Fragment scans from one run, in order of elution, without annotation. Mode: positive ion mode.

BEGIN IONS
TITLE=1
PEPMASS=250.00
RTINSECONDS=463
53.0389 7
55.0545 7
59.0606 100
65.0387 8
69.9924 13
70.0288 6
71.9402 6
79.0590 7
91.0594 11
93.0741 5
95.0534 7
98.9787 5
100.1154 15
105.0459 5
113.0345 15
115.0542 5
131.9613 5
149.9719 8
180.0446 4
182.0560 8
200.0664 9
244.0926 14
END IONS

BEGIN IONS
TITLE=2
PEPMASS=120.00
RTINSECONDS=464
53.0389 7
55.0545 100
56.0497 5
57.0575 5
58.0653 35
59.0732 25
60.0446 80
62.9292 5
63.9287 6
65.0387 6
67.0543 7
79.0590 8
81.0772 5
83.0930 20
90.9210 5
91.0593 11
96.0487 5
100.0790 9
101.1096 11
106.9484 6
110.0600 5
118.0862 16
END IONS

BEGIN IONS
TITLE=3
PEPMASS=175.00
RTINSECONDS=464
53.0389 37
58.0653 47
62.9292 70
63.9287 60
65.0387 52
65.9256 37
79.0018 37
79.0590 57
81.0772 43
91.0593 53
93.0740 37
95.0534 42
98.9786 50
118.0862 54
120.0807 53
128.0453 48
131.9612 36
138.9926 100
140.9908 44
149.9718 48
163.0180 39
166.0862 46
END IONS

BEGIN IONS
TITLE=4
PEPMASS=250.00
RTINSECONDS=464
53.0389 7
55.0545 6
59.0606 100
65.0387 8
69.9924 12
70.0288 6
71.9402 5
79.0589 7
91.0593 11
93.0741 6
95.0534 7
98.9786 5
100.1154 15
105.0459 5
113.0344 15
115.0541 5
131.9613 5
149.9718 9
180.0446 5
182.0559 7
200.0663 10
244.0926 14
END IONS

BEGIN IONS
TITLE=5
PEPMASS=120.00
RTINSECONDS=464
53.0025 5
53.0389 7
55.0545 100
56.0497 6
58.0653 38
59.0731 25
60.0446 85
62.9292 6
63.9287 7
65.0387 7
67.0543 7
79.0590 8
81.0772 6
83.0929 20
90.9210 5
91.0593 11
96.0486 5
100.0790 10
101.1096 11
106.9484 6
110.0599 6
118.0861 16
END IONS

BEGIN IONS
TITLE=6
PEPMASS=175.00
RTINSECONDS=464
58.0653 46
62.9292 93
63.9287 70
64.9273 42
65.0386 64
65.9255 45
79.0017 42
79.0589 57
81.0772 53
91.0593 60
93.0740 47
95.0534 47
98.9786 64
118.0861 62
120.0807 54
128.0453 59
131.9612 43
138.9926 100
140.9908 44
149.9718 50
163.0179 52
166.0861 53
END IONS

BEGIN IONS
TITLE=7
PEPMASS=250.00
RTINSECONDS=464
53.0389 8
54.9378 5
55.0545 7
59.0606 100
65.0387 10
65.9255 5
69.9924 14
70.0287 7
71.9402 7
79.0589 8
91.0593 13
93.0740 6
95.0534 8
100.1154 14
105.0458 5
113.0344 17
115.0541 5
131.9612 6
149.9718 8
182.0558 8
200.0663 10
244.0925 15
END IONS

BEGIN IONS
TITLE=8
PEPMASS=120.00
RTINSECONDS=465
53.0389 6
55.0545 100
56.0497 5
58.0290 5
58.0653 33
59.0732 23
60.0446 85
62.9292 6
63.9287 7
65.0387 6
67.0543 6
79.0589 8
81.0772 6
83.0930 21
90.9211 5
91.0594 10
96.0486 6
100.0790 9
101.1096 10
106.9484 5
110.0600 6
118.0862 14
END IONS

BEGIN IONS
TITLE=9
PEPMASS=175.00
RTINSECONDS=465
53.0389 51
55.0545 47
58.0653 60
62.9292 77
63.9287 83
65.0387 76
65.9256 55
79.0018 50
79.0590 73
81.0772 57
91.0593 73
93.0741 57
95.0534 55
98.9786 69
116.9858 48
118.0862 70
120.0807 65
128.0454 77
138.9926 100
149.9719 65
163.0180 62
166.0862 53
END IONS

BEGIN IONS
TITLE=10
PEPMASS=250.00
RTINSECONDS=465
53.0389 8
55.0545 7
59.0606 100
65.0387 10
69.9924 14
70.0288 8
71.9402 7
77.0409 5
79.0590 9
91.0593 14
93.0741 6
95.0534 9
100.1154 14
105.0459 5
113.0344 16
115.0541 6
131.9613 6
149.9719 9
180.0446 5
182.0559 8
200.0663 11
244.0926 15
END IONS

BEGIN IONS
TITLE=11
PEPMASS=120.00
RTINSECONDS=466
53.0389 8
55.0545 100
56.0497 6
56.0578 5
58.0653 34
59.0731 26
60.0446 82
62.9292 6
63.9287 6
65.0387 6
67.0543 7
79.0589 6
81.0772 6
83.0929 21
90.9211 6
91.0593 10
96.0486 5
100.0790 9
101.1095 10
106.9484 5
110.0599 5
118.0861 15
END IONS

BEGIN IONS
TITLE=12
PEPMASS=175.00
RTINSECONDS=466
58.0653 60
62.9292 69
63.9287 90
65.0387 76
65.9256 54
79.0018 56
79.0589 75
81.0772 59
91.0593 80
93.0740 63
95.0534 62
98.9786 79
116.9858 49
118.0862 70
120.0807 71
128.0453 100
131.9612 56
138.9926 99
139.0181 50
149.9719 67
163.0180 63
166.0861 56
END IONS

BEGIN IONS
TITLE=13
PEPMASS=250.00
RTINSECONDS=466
53.0389 9
55.0545 8
59.0606 100
65.0387 11
69.9924 16
70.0288 7
71.9402 7
79.0590 9
87.0500 6
91.0594 14
93.0741 7
95.0534 9
100.1154 14
105.0459 6
113.0345 19
115.0542 7
131.9613 6
149.9719 10
180.0446 6
182.0560 9
200.0664 11
244.0926 17
END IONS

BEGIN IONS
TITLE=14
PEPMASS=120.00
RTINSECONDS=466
53.0389 7
55.0545 100
56.0498 5
56.0578 5
58.0654 35
59.0732 25
60.0446 82
62.9292 8
63.9287 6
65.0387 7
67.0543 8
79.0590 7
81.0772 6
83.0930 20
90.9211 5
91.0594 11
96.0487 6
100.0790 9
101.1096 10
106.9484 6
110.0600 6
118.0862 16
END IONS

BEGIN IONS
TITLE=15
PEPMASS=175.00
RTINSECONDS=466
58.0654 52
62.9292 76
63.9287 63
65.0387 65
65.9256 43
79.0018 43
79.0590 59
81.0772 48
91.0594 67
93.0741 59
95.0534 46
98.9787 62
116.9858 42
118.0862 55
120.0807 60
128.0454 84
131.9613 44
138.9927 100
140.9908 42
149.9719 50
163.0180 48
166.0862 43
END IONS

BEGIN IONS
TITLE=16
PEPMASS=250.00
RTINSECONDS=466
53.0389 9
55.0545 8
59.0606 100
63.9287 6
65.0387 12
69.9924 18
70.0288 9
71.9402 8
79.0590 10
87.0500 6
91.0594 16
93.0741 7
95.0534 10
100.1154 14
105.0459 7
113.0345 21
115.0542 8
149.9719 11
180.0446 7
182.0559 10
200.0664 13
244.0927 19
END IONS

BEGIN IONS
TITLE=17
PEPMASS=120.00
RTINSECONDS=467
53.0389 7
55.0545 100
56.0498 5
56.0578 5
58.0654 36
59.0732 26
60.0446 80
62.9292 6
63.9287 7
65.0387 6
67.0543 7
79.0590 8
81.0772 6
83.0930 20
90.9211 5
91.0594 10
96.0487 6
100.0791 7
101.1096 9
106.9485 5
110.0600 6
118.0862 16
END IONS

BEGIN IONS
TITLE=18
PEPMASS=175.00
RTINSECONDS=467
53.0389 26
58.0653 33
62.9292 60
63.9287 39
64.9274 28
65.0387 37
65.9256 25
79.0590 32
81.0772 31
91.0594 41
93.0741 37
95.0534 30
98.9787 32
118.0862 43
120.0807 42
128.0453 52
131.9613 27
138.9926 100
140.9908 46
149.9719 33
163.0180 31
166.0862 29
END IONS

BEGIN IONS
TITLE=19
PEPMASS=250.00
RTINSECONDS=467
53.0389 9
55.0545 7
59.0606 100
65.0387 12
69.9924 17
70.0288 8
71.9402 8
79.0590 10
87.0500 6
91.0594 17
93.0741 7
95.0534 11
100.1154 14
105.0459 7
113.0345 22
115.0542 7
131.9613 6
149.9719 12
180.0446 8
182.0560 11
200.0664 14
244.0926 21
END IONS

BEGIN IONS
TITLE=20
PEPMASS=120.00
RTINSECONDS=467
53.0389 7
55.0545 100
56.0498 6
58.0654 36
59.0732 26
60.0446 80
62.9292 5
63.9287 6
65.0387 7
67.0543 7
70.0652 5
79.0590 8
81.0772 6
83.0930 20
91.0593 11
95.0534 5
96.0487 6
100.0790 9
101.1096 10
106.9485 5
110.0599 6
118.0862 15
END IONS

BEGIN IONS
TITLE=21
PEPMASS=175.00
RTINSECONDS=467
58.0654 43
62.9292 73
63.9287 54
65.0387 50
79.0018 34
79.0590 46
81.0772 40
91.0594 56
93.0741 52
95.0534 42
98.9787 51
116.9859 35
118.0862 58
120.0808 59
128.0453 79
131.9613 37
138.9927 100
140.9908 39
146.0600 34
149.9719 46
163.0180 49
166.0862 37
END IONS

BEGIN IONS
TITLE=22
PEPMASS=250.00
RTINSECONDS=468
53.0389 10
54.9378 6
55.0545 8
59.0606 100
65.0387 13
69.9924 18
70.0288 9
71.9402 7
79.0018 6
79.0590 9
91.0594 17
93.0741 7
95.0534 11
100.1154 12
105.0459 7
113.0345 20
115.0542 8
131.9613 6
149.9719 10
182.0560 9
200.0664 12
244.0926 18
END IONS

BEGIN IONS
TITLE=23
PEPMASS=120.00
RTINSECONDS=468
53.0025 5
53.0389 8
55.0545 100
56.0497 6
58.0653 37
59.0732 25
60.0446 80
62.9292 7
63.9287 6
65.0387 7
67.0543 7
79.0590 8
81.0772 6
83.0930 20
84.0874 5
91.0594 11
96.0486 7
100.0790 8
101.1096 10
106.9484 5
110.0600 5
118.0862 16
END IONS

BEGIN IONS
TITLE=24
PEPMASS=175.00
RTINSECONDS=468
51.0232 43
53.0389 43
58.0653 55
62.9292 52
63.9287 76
65.0387 64
65.9256 45
79.0017 46
79.0589 63
81.0772 48
91.0593 74
93.0740 66
95.0533 49
98.9786 60
118.0861 60
120.0807 63
128.0453 100
131.9612 44
138.9926 67
146.0600 41
149.9718 56
163.0179 50
END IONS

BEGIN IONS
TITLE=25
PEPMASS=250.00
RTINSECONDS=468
53.0389 10
55.0545 8
59.0606 100
65.0387 13
65.9256 6
69.9924 17
70.0288 9
71.9402 7
79.0590 10
87.0499 6
91.0593 17
93.0741 8
95.0534 12
100.1154 13
105.0459 7
113.0344 22
115.0541 8
149.9718 12
180.0446 7
182.0559 10
200.0663 13
244.0926 20
END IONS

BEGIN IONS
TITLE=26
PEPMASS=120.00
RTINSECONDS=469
53.0389 7
55.0545 100
56.0497 6
56.0578 5
58.0653 35
59.0732 25
60.0446 79
62.9292 5
63.9287 6
65.0387 7
67.0543 7
79.0589 8
81.0772 7
83.0930 21
91.0593 11
95.0534 5
96.0487 6
100.0790 8
101.1096 9
106.9484 6
110.0600 5
118.0862 16
END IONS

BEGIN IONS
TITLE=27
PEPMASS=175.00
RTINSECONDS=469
53.0389 38
58.0653 40
62.9292 75
63.9287 58
64.9274 36
65.0387 55
79.0018 42
79.0590 53
81.0772 41
91.0593 66
93.0741 63
95.0534 48
98.9787 53
118.0862 56
120.0807 63
128.0453 100
131.9613 39
138.9926 82
140.9908 38
146.0600 39
149.9719 46
163.0180 46
END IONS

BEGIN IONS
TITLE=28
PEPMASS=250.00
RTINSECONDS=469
53.0389 10
55.0545 8
59.0606 100
65.0387 14
67.0543 6
69.9924 19
70.0288 9
71.9402 9
79.0590 11
87.0499 6
91.0594 18
93.0741 7
95.0534 12
100.1154 12
105.0459 7
113.0345 23
115.0542 8
149.9719 12
180.0447 8
182.0559 11
200.0664 14
244.0926 21
END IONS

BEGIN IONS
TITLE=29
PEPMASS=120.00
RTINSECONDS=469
53.0389 8
55.0545 100
56.0497 5
58.0290 5
58.0653 38
59.0732 27
60.0446 83
62.9292 7
63.9287 6
65.0387 8
67.0543 8
79.0590 9
81.0772 7
83.0930 23
90.9211 5
91.0594 12
95.0534 6
96.0487 7
100.0790 9
101.1096 11
110.0600 6
118.0862 17
END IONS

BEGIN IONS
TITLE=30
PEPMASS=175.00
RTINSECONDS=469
51.0233 37
53.0389 38
58.0654 43
62.9292 79
63.9287 64
65.0387 62
65.9256 39
79.0018 42
79.0590 56
81.0772 42
91.0594 62
93.0741 60
95.0534 46
98.9787 49
118.0862 57
120.0808 66
128.0454 95
138.9927 100
140.9908 45
146.0601 37
149.9719 40
163.0181 46
END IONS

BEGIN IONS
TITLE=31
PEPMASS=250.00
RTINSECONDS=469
53.0389 10
54.9378 6
55.0545 8
59.0606 100
65.0387 14
69.9924 17
70.0288 9
71.9402 8
79.0590 10
91.0594 17
93.0741 7
95.0534 12
100.1154 12
105.0459 7
113.0345 22
115.0542 7
131.9613 6
149.9719 11
180.0447 7
182.0560 10
200.0665 14
244.0926 19
END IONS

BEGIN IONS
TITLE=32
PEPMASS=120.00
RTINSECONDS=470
53.0389 7
55.0545 100
56.0497 6
56.0578 5
58.0653 39
59.0732 26
60.0446 89
62.9292 6
63.9287 6
65.0387 8
67.0543 8
71.0491 5
79.0590 10
81.0772 7
83.0930 20
91.0593 12
95.0534 6
96.0486 7
100.0790 9
101.1096 9
110.0600 6
118.0861 18
END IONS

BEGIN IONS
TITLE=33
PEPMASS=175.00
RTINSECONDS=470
51.0233 35
53.0389 37
58.0653 42
62.9292 55
63.9287 59
65.0387 56
65.9256 37
79.0017 43
79.0590 53
81.0772 42
91.0593 61
93.0740 65
95.0534 47
98.9786 52
116.9858 35
118.0862 51
120.0807 68
128.0453 100
138.9926 63
146.0600 36
149.9718 48
163.0180 48
END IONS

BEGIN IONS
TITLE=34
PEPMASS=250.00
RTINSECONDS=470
53.0389 9
55.0545 6
59.0606 100
65.0387 13
65.9256 6
69.9924 17
70.0288 9
71.9402 8
79.0590 11
87.0499 6
91.0593 17
93.0741 7
95.0534 11
100.1154 12
105.0459 7
113.0345 21
115.0542 8
149.9719 11
180.0446 7
182.0559 11
200.0663 13
244.0926 20
END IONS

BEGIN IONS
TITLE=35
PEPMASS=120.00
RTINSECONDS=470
53.0389 8
55.0545 100
56.0497 6
58.0653 37
59.0731 26
60.0446 87
62.9292 7
63.9287 6
65.0387 8
67.0543 7
79.0590 9
81.0772 7
83.0930 20
84.0874 5
91.0593 13
95.0534 6
96.0486 7
100.0790 8
101.1096 11
106.9484 6
110.0599 7
118.0862 17
END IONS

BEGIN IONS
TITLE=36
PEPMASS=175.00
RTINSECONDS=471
53.0389 39
58.0653 42
62.9292 82
63.9287 58
64.9274 43
65.0387 58
79.0018 35
79.0590 52
81.0772 45
91.0594 64
93.0741 68
95.0534 50
98.9787 52
118.0862 59
120.0807 75
128.0454 98
138.9926 100
140.9908 44
146.0600 41
148.0756 42
149.9719 47
163.0180 43
END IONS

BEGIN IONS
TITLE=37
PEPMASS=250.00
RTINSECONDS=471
53.0389 10
55.0545 8
59.0606 100
65.0387 14
67.0543 6
69.9924 19
70.0288 10
71.9402 8
79.0590 11
87.0499 6
91.0593 20
93.0741 8
95.0534 13
100.1154 11
105.0459 7
113.0345 24
115.0542 8
149.9719 13
180.0446 8
182.0559 12
200.0664 15
244.0926 21
END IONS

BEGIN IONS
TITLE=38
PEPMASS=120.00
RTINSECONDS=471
53.0025 5
53.0389 8
55.0545 100
56.0497 5
58.0653 39
59.0732 25
60.0446 90
62.9292 8
63.9287 6
65.0387 8
67.0543 7
79.0590 9
81.0772 7
83.0930 20
90.9211 6
91.0593 13
95.0534 6
96.0487 8
100.0790 9
101.1096 10
110.0600 6
118.0862 18
END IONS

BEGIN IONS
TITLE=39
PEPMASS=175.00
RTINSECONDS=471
58.0654 47
62.9292 81
63.9287 58
64.9274 38
65.0387 62
79.0590 56
81.0772 42
91.0594 66
93.0741 73
95.0534 51
98.9787 49
107.0867 39
109.0648 38
118.0862 56
120.0808 78
128.0454 100
138.9927 93
140.9909 37
146.0601 40
148.0757 43
149.9719 43
163.0181 50
END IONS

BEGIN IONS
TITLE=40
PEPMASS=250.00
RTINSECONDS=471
53.0389 10
55.0545 7
59.0606 100
65.0387 13
69.9924 18
70.0288 8
71.9402 8
79.0590 11
87.0500 6
91.0594 18
93.0741 8
95.0534 12
100.1154 10
105.0459 7
113.0345 22
115.0542 8
121.0648 6
149.9719 12
180.0447 8
182.0560 10
200.0664 13
244.0927 20
END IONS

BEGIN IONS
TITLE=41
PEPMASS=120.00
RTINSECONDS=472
53.0389 8
55.0545 100
58.0290 6
58.0653 42
59.0732 30
60.0446 91
62.9292 6
63.9287 6
65.0387 9
67.0543 8
79.0590 10
81.0772 7
83.0930 22
90.9211 6
91.0593 13
95.0533 6
96.0486 9
100.0790 9
101.1096 10
106.9484 6
110.0600 6
118.0861 19
END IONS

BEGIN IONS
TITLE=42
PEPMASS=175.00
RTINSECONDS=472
51.0233 39
58.0654 44
62.9292 77
63.9287 59
65.0387 67
65.9256 41
79.0018 43
79.0590 63
81.0772 46
91.0593 69
93.0741 77
95.0534 50
98.9786 51
107.0867 43
118.0862 58
120.0807 85
128.0453 100
138.9927 83
146.0600 44
148.0756 44
149.9719 52
163.0180 50
END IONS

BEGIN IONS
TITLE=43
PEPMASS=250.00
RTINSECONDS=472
53.0389 10
55.0545 7
59.0606 100
65.0387 12
69.9924 18
70.0288 9
71.9402 7
77.0409 6
79.0590 10
87.0500 6
91.0594 17
93.0741 8
95.0534 11
100.1154 9
105.0459 7
113.0345 20
115.0542 7
149.9719 10
180.0446 6
182.0560 9
200.0664 12
244.0926 17
END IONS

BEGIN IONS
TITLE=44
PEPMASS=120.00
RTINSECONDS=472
53.0025 5
53.0389 8
55.0545 100
56.0497 6
58.0653 41
59.0732 28
60.0446 93
62.9292 5
63.9287 6
65.0387 9
67.0543 9
71.0492 5
79.0590 10
81.0772 7
83.0930 19
91.0594 13
95.0534 7
96.0487 8
100.0790 9
101.1096 9
110.0600 6
118.0862 18
END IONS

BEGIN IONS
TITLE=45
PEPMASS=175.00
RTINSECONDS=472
51.0233 38
58.0653 44
62.9292 58
63.9287 62
65.0387 62
67.0543 37
79.0018 38
79.0590 62
81.0772 41
91.0593 66
93.0741 71
95.0534 50
98.9786 52
107.0867 41
109.0647 36
118.0862 49
120.0807 78
128.0453 100
138.9926 76
148.0756 41
149.9718 44
163.0180 47
END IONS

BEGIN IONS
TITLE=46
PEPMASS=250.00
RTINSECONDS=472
53.0389 9
55.0545 7
59.0606 100
65.0387 12
69.9924 16
70.0288 8
71.9402 7
79.0590 9
87.0500 5
89.0658 6
91.0594 16
93.0741 6
95.0534 10
100.1155 9
105.0459 6
113.0345 19
115.0542 7
149.9719 9
180.0446 6
182.0560 8
200.0664 11
244.0927 16
END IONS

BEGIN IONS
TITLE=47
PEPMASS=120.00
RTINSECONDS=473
53.0389 9
55.0545 100
56.0497 6
58.0653 47
59.0732 32
60.0446 95
62.9292 7
63.9287 7
65.0387 9
67.0543 10
79.0590 10
81.0772 6
83.0930 22
91.0594 15
91.9289 6
95.0534 7
96.0487 8
100.0790 9
101.1096 13
106.9484 7
110.0600 7
118.0862 21
END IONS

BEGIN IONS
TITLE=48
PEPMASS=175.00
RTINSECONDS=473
53.0389 36
58.0653 44
62.9292 69
63.9287 58
65.0387 60
79.0017 36
79.0590 51
81.0772 42
91.0593 66
93.0740 67
95.0534 45
98.9786 44
107.0867 40
118.0862 56
120.0807 76
128.0453 83
138.9926 100
140.9908 42
146.0600 38
148.0756 39
149.9718 38
163.0180 40
END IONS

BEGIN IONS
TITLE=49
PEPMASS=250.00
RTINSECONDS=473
53.0389 9
55.0545 6
59.0606 100
65.0387 11
69.9924 16
70.0288 8
71.9402 7
79.0590 9
87.0500 6
89.0657 7
91.0594 15
93.0741 7
95.0534 10
100.1154 9
105.0459 6
113.0345 19
115.0542 7
149.9719 9
180.0446 6
182.0560 8
200.0664 12
244.0926 16
END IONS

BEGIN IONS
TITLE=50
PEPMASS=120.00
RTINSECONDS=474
53.0389 9
55.0545 100
56.0497 6
58.0654 46
59.0732 32
60.0446 91
62.9292 7
63.9287 7
65.0387 9
67.0543 9
70.0652 6
79.0590 11
81.0772 8
83.0930 21
91.0594 15
95.0534 8
96.0487 9
100.0790 11
101.1096 12
106.9484 6
110.0600 7
118.0862 22
END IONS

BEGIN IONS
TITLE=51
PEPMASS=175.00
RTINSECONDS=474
51.0233 37
58.0654 42
62.9292 100
63.9287 55
64.9273 46
65.0387 61
79.0018 35
79.0590 62
81.0772 39
91.0594 66
93.0741 71
95.0534 51
98.9787 44
107.0867 41
118.0862 58
120.0807 79
128.0454 91
138.9926 93
140.9908 45
148.0756 39
149.9719 40
163.0181 42
END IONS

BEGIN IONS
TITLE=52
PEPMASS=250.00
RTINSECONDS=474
53.0389 8
55.0545 6
59.0606 100
65.0387 10
69.9924 15
70.0288 8
71.9402 6
79.0590 8
87.0500 6
89.0657 7
91.0594 15
93.0741 6
95.0534 10
100.1154 9
113.0345 19
115.0542 7
121.0648 6
149.9719 10
180.0446 6
182.0560 9
200.0664 12
244.0927 19
END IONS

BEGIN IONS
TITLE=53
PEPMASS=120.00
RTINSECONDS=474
53.0389 9
55.0545 99
56.0497 7
58.0653 44
59.0732 31
60.0446 100
62.9292 9
63.9287 8
65.0387 8
67.0543 10
79.0590 11
81.0772 7
83.0930 22
90.9211 6
91.0594 16
95.0534 7
96.0487 9
100.0790 10
101.1096 10
106.9484 7
110.0600 6
118.0862 19
END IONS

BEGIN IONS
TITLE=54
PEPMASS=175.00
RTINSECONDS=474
58.0653 45
62.9292 89
63.9287 57
64.9273 38
65.0387 70
65.9256 38
79.0018 40
79.0590 64
81.0772 46
91.0593 67
93.0741 79
95.0534 49
98.9786 45
107.0867 43
109.0647 38
118.0862 52
120.0807 75
128.0453 100
138.9926 66
148.0756 41
149.9718 47
163.0180 48
END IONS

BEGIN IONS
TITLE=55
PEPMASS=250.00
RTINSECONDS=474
53.0389 9
55.0545 6
59.0606 100
65.0387 12
69.9924 16
70.0288 8
71.9402 7
79.0590 9
87.0500 6
89.0657 7
91.0594 16
93.0741 6
95.0534 10
100.1154 8
105.0459 6
113.0345 21
115.0542 7
149.9719 10
180.0446 6
182.0560 9
200.0664 12
244.0927 18
END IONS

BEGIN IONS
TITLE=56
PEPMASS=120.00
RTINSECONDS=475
53.0389 9
55.0545 98
56.0497 7
58.0653 50
59.0732 35
60.0446 100
62.9292 7
63.9287 7
65.0387 9
67.0543 9
79.0590 10
81.0772 9
83.0930 20
90.9211 7
91.0593 15
95.0534 8
96.0487 8
100.0790 10
101.1096 12
106.9484 7
110.0600 6
118.0862 21
END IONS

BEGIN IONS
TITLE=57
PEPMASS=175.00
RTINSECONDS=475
58.0653 46
62.9292 100
63.9287 62
64.9273 49
65.0387 65
79.0018 41
79.0590 71
81.0772 49
91.0593 77
93.0741 90
95.0534 54
98.9786 55
107.0867 54
118.0862 66
120.0807 83
128.0453 94
131.9613 41
138.9926 99
146.0600 43
148.0756 43
149.9718 51
163.0180 56
END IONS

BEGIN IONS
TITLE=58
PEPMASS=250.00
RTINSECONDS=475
53.0389 9
55.0545 7
59.0606 100
65.0387 14
69.9924 17
70.0288 9
71.9402 7
79.0590 11
87.0500 7
89.0657 8
91.0593 17
93.0741 8
95.0534 12
100.1154 7
105.0459 7
113.0345 21
115.0542 7
149.9719 10
180.0446 7
182.0560 10
200.0664 13
244.0926 20
END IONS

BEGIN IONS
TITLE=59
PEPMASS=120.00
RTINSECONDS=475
53.0389 9
55.0545 100
56.0497 7
58.0653 50
59.0732 33
60.0446 98
62.9292 10
63.9287 7
65.0387 10
67.0543 9
79.0590 11
81.0772 7
83.0930 21
90.9211 7
91.0593 16
95.0534 8
96.0487 8
100.0790 11
101.1096 12
106.9485 7
110.0600 7
118.0862 21
END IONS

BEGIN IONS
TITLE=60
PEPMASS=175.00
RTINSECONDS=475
51.0232 40
53.0389 43
58.0653 46
62.9292 86
63.9287 68
65.0387 66
79.0018 42
79.0590 67
81.0772 49
91.0593 79
93.0740 87
95.0534 55
98.9786 50
107.0866 50
118.0862 65
120.0807 70
128.0453 96
138.9926 100
140.9908 51
148.0756 41
149.9718 52
163.0180 56
END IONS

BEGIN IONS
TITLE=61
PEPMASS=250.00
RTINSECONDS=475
53.0389 8
55.0545 6
59.0606 100
65.0387 10
69.9924 13
70.0288 7
79.0590 8
87.0499 7
89.0657 9
91.0593 14
93.0741 6
95.0534 8
100.1154 7
101.0619 6
105.0459 5
113.0344 18
115.0541 6
149.9719 9
180.0446 6
182.0559 8
200.0663 11
244.0925 17
END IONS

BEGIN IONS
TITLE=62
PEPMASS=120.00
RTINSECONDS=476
53.0389 9
55.0545 91
56.0497 7
58.0290 6
58.0653 42
59.0732 30
60.0446 100
62.9292 7
63.9287 7
65.0387 9
67.0543 9
79.0590 10
81.0772 7
83.0930 20
91.0593 15
95.0534 7
96.0487 9
100.0790 11
101.1096 11
106.9484 6
110.0600 6
118.0862 19
END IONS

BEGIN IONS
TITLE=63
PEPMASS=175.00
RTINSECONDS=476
53.0389 37
58.0653 43
62.9292 100
63.9287 60
64.9273 45
65.0387 64
79.0018 41
79.0590 67
81.0772 44
91.0593 72
93.0740 82
95.0534 56
98.9786 52
107.0866 53
109.0647 39
118.0862 53
120.0807 64
128.0453 93
138.9926 60
139.0180 39
149.9718 48
163.0179 47
END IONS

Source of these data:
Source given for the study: Air samples (PM2.5)
Mass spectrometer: Q Exactive HF-X
Study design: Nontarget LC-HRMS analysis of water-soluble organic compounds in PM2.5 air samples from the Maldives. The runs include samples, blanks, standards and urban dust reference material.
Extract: water (water-soluble organic compounds)
Material: PM2.5 air particulate
Dataset: MCOH LC-Orbitrap HRMS ESI+ WSOC Dataset
